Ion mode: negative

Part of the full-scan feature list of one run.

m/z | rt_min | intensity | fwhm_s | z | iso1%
246.841 | 10.00 | 3.3e1 | 7 | - | -
190.880 | 10.00 | 2.8e1 | 26 | - | -
301.776 | 10.00 | 1.8e1 | 11 | - | -
318.751 | 10.00 | 1.6e1 | 8 | - | -
192.882 | 10.00 | 1.2e1 | 9 | - | -
321.733 | 10.00 | 8.1e0 | 10 | - | -
429.787 | 10.02 | 3.4e1 | 14 | - | -
145.890 | 10.02 | 1.9e1 | 10 | - | -
312.767 | 10.02 | 1.6e1 | 7 | - | -
188.884 | 10.02 | 1.4e1 | 6 | - | -
414.748 | 10.02 | 1.4e1 | 12 | - | -
540.709 | 10.02 | 1.3e1 | 10 | - | -
316.853 | 10.02 | 1.3e1 | 7 | - | -
117.921 | 10.02 | 1.3e1 | 9 | - | -
214.824 | 10.02 | 1.1e1 | 8 | - | -
413.748 | 10.02 | 1.0e1 | 11 | - | -
142.889 | 10.03 | 2.7e1 | 24 | - | -
190.883 | 10.03 | 2.3e1 | 44 | - | -
298.792 | 10.03 | 2.2e1 | 7 | - | -
262.809 | 10.03 | 2.1e1 | 6 | - | -
178.846 | 10.03 | 1.4e1 | 14 | - | -
112.980 | 10.03 | 8.1e0 | 9 | - | -
148.894 | 10.05 | 2.7e1 | 10 | - | -
319.748 | 10.05 | 1.5e1 | 20 | - | -
187.879 | 10.07 | 1.6e1 | 26 | - | -
415.736 | 10.07 | 1.1e1 | 12 | - | -
420.771 | 10.08 | 1.1e1 | 7 | - | -
102.961 | 10.10 | 1.5e1 | 7 | - | -
204.877 | 10.10 | 1.4e1 | 8 | - | -
180.935 | 10.10 | 1.1e1 | 8 | - | -
134.886 | 10.10 | 9.1e0 | 14 | - | -
244.845 | 10.12 | 2.4e1 | 12 | - | -
112.982 | 10.12 | 8.1e0 | 9 | - | -
102.964 | 10.14 | 1.6e1 | 7 | - | -
238.861 | 10.14 | 1.6e1 | 7 | - | -
392.780 | 10.14 | 1.3e1 | 6 | - | -
117.923 | 10.15 | 2.3e1 | 17 | - | -
340.848 | 10.17 | 2.6e1 | 5 | - | -
243.849 | 10.17 | 1.7e1 | 19 | - | -
216.817 | 10.17 | 1.5e1 | 8 | - | -
145.894 | 10.19 | 2.9e1 | 10 | - | -
100.929 | 10.19 | 2.4e1 | 13 | - | -
143.890 | 10.20 | 2.9e1 | 19 | - | -
497.710 | 10.20 | 1.2e1 | 8 | - | -
129.926 | 10.20 | 7.1e0 | 10 | - | -
556.641 | 10.20 | 7.1e0 | 5 | - | -
174.857 | 10.22 | 3.1e1 | 69 | - | -
361.732 | 10.22 | 2.1e1 | 11 | - | -
148.896 | 10.24 | 2.4e1 | 14 | - | -
307.767 | 10.24 | 2.0e1 | 10 | - | -
101.963 | 10.24 | 1.9e1 | 21 | - | -
180.935 | 10.24 | 1.0e1 | 16 | - | -
278.787 | 10.24 | 9.6e0 | 9 | - | -
311.781 | 10.24 | 6.7e0 | 8 | - | -
562.699 | 10.25 | 1.8e1 | 7 | - | -
246.930 | 10.25 | 1.3e1 | 12 | - | -
248.928 | 10.25 | 1.2e1 | 6 | - | -
429.795 | 10.27 | 2.9e1 | 7 | - | -
556.616 | 10.27 | 9.7e0 | 10 | - | -
220.819 | 10.29 | 2.7e1 | 9 | - | -
316.860 | 10.29 | 1.5e1 | 19 | - | -
314.755 | 10.29 | 1.4e1 | 8 | - | -
342.850 | 10.31 | 2.0e1 | 6 | - | -
140.895 | 10.32 | 2.9e1 | 38 | - | -
438.668 | 10.32 | 6.1e0 | 7 | - | -
166.881 | 10.34 | 1.5e1 | 8 | - | -
174.892 | 10.34 | 1.4e1 | 16 | - | -
175.867 | 10.34 | 9.3e0 | 10 | - | -
124.959 | 10.34 | 8.1e0 | 8 | - | -
529.690 | 10.36 | 2.1e1 | 14 | - | -
558.642 | 10.37 | 1.5e1 | 8 | - | -
237.858 | 10.37 | 1.4e1 | 14 | - | -
598.655 | 10.37 | 8.1e0 | 9 | - | -
365.710 | 10.39 | 9.1e0 | 7 | - | -
100.928 | 10.41 | 2.3e1 | 11 | - | -
222.820 | 10.41 | 1.5e1 | 14 | - | -
186.881 | 10.41 | 1.2e1 | 10 | - | -
104.925 | 10.41 | 1.2e1 | 19 | - | -
206.871 | 10.41 | 1.0e1 | 10 | - | -
257.825 | 10.41 | 9.1e0 | 8 | - | -
146.928 | 10.42 | 1.9e1 | 11 | - | -
358.726 | 10.42 | 1.2e1 | 11 | - | -
145.892 | 10.44 | 2.2e1 | 18 | - | -
220.820 | 10.44 | 2.2e1 | 9 | - | -
182.931 | 10.44 | 9.8e0 | 12 | - | -
174.861 | 10.46 | 3.0e1 | 10 | - | -
490.765 | 10.46 | 2.1e1 | 11 | - | -
261.814 | 10.46 | 1.8e1 | 12 | - | -
217.822 | 10.46 | 1.3e1 | 7 | - | -
201.885 | 10.46 | 1.3e1 | 5 | - | -
270.855 | 10.48 | 3.1e1 | 13 | - | -
402.693 | 10.48 | 1.0e1 | 11 | - | -
604.587 | 10.48 | 8.1e0 | 10 | - | -
189.882 | 10.48 | 8.1e0 | 7 | - | -
304.775 | 10.49 | 3.4e1 | 17 | - | -
496.713 | 10.49 | 2.3e1 | 8 | - | -
340.847 | 10.51 | 3.4e1 | 23 | - | -
144.889 | 10.51 | 3.1e1 | 29 | - | -
531.704 | 10.51 | 2.2e1 | 20 | - | -
316.852 | 10.51 | 1.8e1 | 9 | - | -
